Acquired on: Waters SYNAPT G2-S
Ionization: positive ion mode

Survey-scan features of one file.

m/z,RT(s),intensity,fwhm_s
688.490,640,5.1e2,10
326.378,640,4.7e2,49
916.676,640,4.0e2,8
796.746,640,3.7e2,9
965.765,640,3.6e2,20
902.813,640,3.5e2,16
351.142,640,3.4e2,49
705.499,640,3.2e2,9
552.481,641,7.4e2,4
824.778,641,4.4e2,13
787.567,641,3.6e2,9
447.404,642,1.1e3,5
587.545,642,5.8e2,8
565.565,642,4.8e2,11
402.361,642,4.3e2,7
280.097,642,3.9e2,18
635.486,643,2.2e3,9
471.287,643,8.4e2,14
804.529,643,8.2e2,10
787.552,643,7.3e2,8
698.592,643,5.1e2,28
231.252,643,3.4e2,12
803.527,644,1.5e3,9
759.504,644,1.4e3,10
603.528,644,4.6e2,19
638.478,644,4.3e2,12
830.678,644,3.8e2,23
809.740,644,3.6e2,18
808.746,644,3.4e2,7
538.362,644,3.3e2,8
455.313,645,9.9e2,9
815.656,645,5.1e2,24
759.497,647,2.2e3,8
845.697,647,9.3e2,32
796.738,647,7.9e2,17
743.525,647,7.6e2,13
857.697,647,5.9e2,35
603.518,647,5.6e2,12
745.537,647,5.3e2,25
714.586,647,5.2e2,25
782.716,647,5.1e2,13
720.523,647,5.0e2,32
859.717,647,4.6e2,5
874.784,647,4.2e2,39
846.690,647,3.9e2,12
837.774,647,3.7e2,20
787.620,647,3.5e2,26
565.518,647,3.5e2,41
799.678,647,3.5e2,13
862.784,647,3.4e2,21
638.487,647,3.3e2,7
699.499,648,1.4e3,9
732.518,648,7.3e2,13
928.694,648,6.7e2,6
539.377,648,5.1e2,39
228.204,648,3.7e2,25
803.652,649,6.5e2,16
703.547,649,6.1e2,23
733.541,649,5.0e2,6
587.550,649,4.3e2,9
335.165,649,4.2e2,7
803.613,649,3.5e2,10
827.636,650,8.4e2,7
663.451,650,3.7e2,25
227.200,651,2.3e3,28
309.279,651,4.7e2,36
250.178,651,3.2e2,19
694.544,652,4.6e3,9
715.474,652,2.0e3,9
655.473,652,1.3e3,7
671.448,652,1.1e3,10
677.436,652,7.8e2,6
361.365,652,6.9e2,58
700.500,652,5.3e2,8
661.466,652,5.3e2,6
505.445,652,3.4e2,4
650.517,653,1.4e3,10
884.666,653,1.1e3,6
677.517,653,3.6e2,7
719.520,654,1.1e3,17
703.449,654,7.9e2,6
682.513,654,6.6e2,18
522.473,654,5.0e2,4
923.742,654,4.1e2,26
702.537,654,3.8e2,15
776.533,654,3.6e2,15
898.773,655,4.6e2,19
793.593,655,4.6e2,8
365.133,655,3.6e2,13
614.483,655,3.4e2,8
841.720,655,3.2e2,11
872.716,656,3.6e2,45
556.446,656,3.3e2,20
840.640,657,1.6e3,4
611.447,657,6.4e2,9
733.532,657,5.0e2,11
656.490,657,3.7e2,19
494.565,658,2.4e3,6
655.478,658,8.1e2,3
824.775,658,6.4e2,14
